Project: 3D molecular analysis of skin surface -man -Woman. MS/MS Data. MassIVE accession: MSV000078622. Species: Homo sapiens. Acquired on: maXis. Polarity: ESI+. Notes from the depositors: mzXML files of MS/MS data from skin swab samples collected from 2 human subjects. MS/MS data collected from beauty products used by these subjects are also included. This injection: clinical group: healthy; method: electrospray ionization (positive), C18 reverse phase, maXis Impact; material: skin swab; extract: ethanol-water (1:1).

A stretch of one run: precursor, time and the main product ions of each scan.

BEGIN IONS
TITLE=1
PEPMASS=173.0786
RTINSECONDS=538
80.068 136
89.045 177
157.088 112
158.027 146
173.077 999
END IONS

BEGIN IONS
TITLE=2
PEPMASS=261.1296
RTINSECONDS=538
134.995 66
175.038 107
216.136 115
259.081 98
259.111 98
261.131 999
END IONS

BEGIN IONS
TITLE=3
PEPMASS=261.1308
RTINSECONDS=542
80.077 96
130.119 114
135.007 124
149.129 66
187.057 122
189.121 105
190.075 60
206.145 94
218.229 45
222.117 88
222.185 79
243.878 94
259.078 114
259.112 64
261.133 999
END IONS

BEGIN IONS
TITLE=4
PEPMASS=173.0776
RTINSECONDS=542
107.974 85
132.077 48
133.076 80
139.989 82
146.095 92
150.980 109
151.943 82
155.064 63
167.851 88
173.077 999
END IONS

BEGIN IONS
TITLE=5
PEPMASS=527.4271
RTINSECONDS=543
136.006 171
188.211 61
287.022 135
308.874 126
329.122 126
393.215 106
393.314 116
425.126 132
439.172 84
439.235 81
444.309 93
448.358 106
455.529 87
457.341 106
466.305 155
467.987 197
506.477 135
524.478 93
525.279 354
525.430 132
525.792 145
527.430 999
END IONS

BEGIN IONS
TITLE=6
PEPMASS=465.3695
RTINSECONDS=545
189.096 329
202.994 236
226.951 279
229.004 254
255.266 223
260.957 254
309.998 329
314.231 217
376.884 199
389.282 186
394.202 285
395.013 230
399.981 242
400.865 118
401.295 192
404.003 174
463.122 192
463.169 174
463.292 726
463.383 273
463.787 261
465.375 999
END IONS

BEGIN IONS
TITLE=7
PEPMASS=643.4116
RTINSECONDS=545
217.094 824
227.209 621
260.710 554
281.245 661
458.802 594
465.360 567
579.966 594
609.451 742
609.808 661
609.858 675
609.897 580
611.433 999
620.728 891
623.752 635
626.977 742
631.715 797
639.422 554
640.317 675
640.427 608
641.421 729
641.805 580
END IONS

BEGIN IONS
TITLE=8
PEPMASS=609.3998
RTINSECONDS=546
134.868 394
217.085 409
226.954 318
227.951 371
259.105 333
270.979 999
271.983 340
283.261 310
345.933 303
366.722 371
383.177 348
421.237 303
474.954 363
475.964 303
487.334 303
500.755 348
594.478 507
606.503 477
606.873 356
607.405 371
607.530 356
609.401 401
END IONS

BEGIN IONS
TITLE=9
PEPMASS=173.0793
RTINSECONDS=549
101.983 112
102.065 116
146.167 28
153.105 40
173.078 999
END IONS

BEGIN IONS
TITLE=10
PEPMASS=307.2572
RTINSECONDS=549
135.000 100
135.023 147
173.084 104
203.028 132
204.085 190
237.171 136
259.779 68
274.810 125
291.775 154
300.712 122
301.890 79
304.840 57
305.152 999
307.257 147
END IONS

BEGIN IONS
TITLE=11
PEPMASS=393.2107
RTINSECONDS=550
127.039 196
139.049 95
149.020 310
174.015 221
256.925 209
291.279 272
300.798 322
305.070 221
311.099 240
346.004 253
366.124 190
391.166 196
391.197 247
391.243 278
391.319 228
393.208 999
END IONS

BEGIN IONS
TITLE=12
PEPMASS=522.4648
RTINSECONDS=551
134.019 480
177.061 400
233.173 440
245.111 490
255.158 400
257.085 460
298.030 430
317.907 480
319.926 440
357.154 420
381.787 400
387.059 460
392.990 450
393.330 380
414.192 400
477.203 380
505.449 999
505.863 400
506.459 470
519.394 599
520.334 719
520.367 410
END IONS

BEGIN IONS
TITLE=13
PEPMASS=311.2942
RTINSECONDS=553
107.961 330
121.103 460
125.150 420
135.003 390
135.116 450
139.113 390
158.975 460
161.095 410
167.135 440
174.938 320
195.182 460
214.189 460
243.043 400
243.937 450
243.959 390
247.239 879
247.244 509
248.233 430
265.262 999
302.032 579
309.128 789
311.292 909
END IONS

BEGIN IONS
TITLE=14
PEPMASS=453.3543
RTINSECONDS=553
270.977 356
311.183 269
312.994 269
315.009 460
316.777 156
341.046 434
351.217 330
371.160 269
383.177 200
385.186 304
389.188 321
405.309 295
413.269 443
414.285 469
416.325 226
435.522 148
450.485 287
450.746 356
451.169 287
451.241 139
451.283 243
453.356 999
END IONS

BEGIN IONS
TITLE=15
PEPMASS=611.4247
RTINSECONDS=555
134.015 84
135.002 91
210.036 109
256.272 91
270.981 133
345.094 77
371.241 84
406.953 83
465.374 77
472.268 90
476.956 83
510.339 79
525.979 88
526.294 81
541.400 98
559.404 81
562.213 79
608.331 105
608.723 96
609.079 112
609.388 258
611.420 999
END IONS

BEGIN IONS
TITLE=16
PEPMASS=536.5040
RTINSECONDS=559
109.106 337
161.127 370
173.081 278
194.149 271
252.235 265
263.237 529
280.261 999
298.274 271
299.281 278
301.078 337
315.005 635
334.946 377
357.319 304
374.234 271
456.230 278
513.294 430
516.528 377
518.478 324
519.501 529
521.474 278
533.333 284
536.499 615
END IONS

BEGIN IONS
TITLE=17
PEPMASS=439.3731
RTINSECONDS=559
209.079 187
243.232 177
284.807 282
287.966 207
293.143 156
341.907 161
355.220 207
357.192 166
371.137 262
371.970 182
382.320 262
393.057 61
393.405 61
396.910 207
398.128 177
412.363 177
435.248 166
436.037 55
437.232 570
437.372 136
439.374 999
END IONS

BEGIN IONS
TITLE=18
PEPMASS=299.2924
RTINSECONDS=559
105.879 714
113.098 602
132.986 745
145.115 714
158.123 460
163.000 571
169.088 539
171.134 793
175.064 999
184.886 587
185.154 761
187.060 824
212.164 714
239.241 539
257.244 698
271.265 571
297.238 460
END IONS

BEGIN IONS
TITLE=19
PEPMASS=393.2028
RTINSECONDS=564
135.000 113
155.965 120
158.965 143
201.169 169
216.965 120
226.945 150
229.187 94
230.978 38
277.002 116
279.964 86
302.283 19
309.991 192
310.787 105
363.723 19
388.082 158
390.717 60
391.103 128
391.162 135
393.207 999
END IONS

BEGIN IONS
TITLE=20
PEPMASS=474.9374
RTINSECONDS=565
124.932 538
135.005 529
162.000 376
200.067 401
222.948 521
226.954 333
267.961 324
268.956 521
270.977 999
304.139 341
305.115 350
309.987 324
315.064 393
342.061 444
388.933 333
406.951 393
472.251 401
472.363 393
472.787 478
473.200 359
473.282 333
473.338 802
END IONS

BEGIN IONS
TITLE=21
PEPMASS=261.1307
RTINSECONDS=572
81.869 81
175.066 142
227.008 61
247.112 90
258.036 48
259.073 116
259.172 64
261.131 999
END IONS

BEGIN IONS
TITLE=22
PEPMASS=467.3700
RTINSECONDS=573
212.900 74
223.751 30
231.955 46
242.038 30
242.801 29
262.022 33
328.938 33
363.125 37
367.301 29
383.157 51
402.716 31
427.204 34
446.475 36
457.378 37
461.157 41
461.559 31
464.712 46
465.285 49
465.314 60
465.364 33
465.652 31
467.371 999
END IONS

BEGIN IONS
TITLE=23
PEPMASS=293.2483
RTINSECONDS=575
113.098 120
131.869 57
131.885 60
138.093 105
142.120 105
160.132 999
160.164 60
161.135 292
227.854 123
228.892 117
273.222 280
274.222 171
291.143 214
291.197 147
291.241 153
293.245 590
END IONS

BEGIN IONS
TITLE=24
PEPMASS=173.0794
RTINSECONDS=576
104.991 114
119.100 79
125.132 99
135.952 90
145.076 42
158.092 68
158.974 84
159.112 105
173.077 999
END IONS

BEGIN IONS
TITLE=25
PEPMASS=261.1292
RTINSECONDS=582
135.002 80
144.169 21
185.119 75
212.892 66
218.040 71
241.247 39
259.090 71
259.134 153
261.132 999
END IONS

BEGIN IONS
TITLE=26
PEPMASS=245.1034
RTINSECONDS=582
106.952 703
144.036 749
154.077 749
188.899 999
202.994 562
230.159 577
242.726 390
243.052 905
243.086 515
END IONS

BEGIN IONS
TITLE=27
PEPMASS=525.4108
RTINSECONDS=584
140.086 389
158.913 371
167.117 416
184.883 336
250.260 345
316.181 300
388.843 380
450.260 310
487.927 371
488.318 424
490.088 451
494.473 354
495.602 265
504.481 354
508.409 300
522.502 310
523.257 416
523.476 256
523.603 256
523.704 256
523.863 389
525.410 999
END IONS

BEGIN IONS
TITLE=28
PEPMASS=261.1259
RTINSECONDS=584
134.998 577
185.165 312
187.052 531
200.160 687
235.861 297
259.085 999
259.114 671
END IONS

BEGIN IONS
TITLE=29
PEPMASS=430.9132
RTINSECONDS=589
123.079 187
158.020 173
196.025 192
213.130 150
226.951 999
230.189 201
270.993 192
294.940 187
311.288 146
346.178 246
348.700 150
348.998 196
362.922 219
363.935 219
364.017 196
385.029 246
416.239 164
428.370 141
429.198 265
429.321 707
429.376 219
430.907 178
END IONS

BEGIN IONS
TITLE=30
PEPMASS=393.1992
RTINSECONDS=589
148.957 838
158.965 892
199.923 856
227.287 482
323.188 713
326.017 696
327.932 500
349.838 446
391.110 178
391.669 999
END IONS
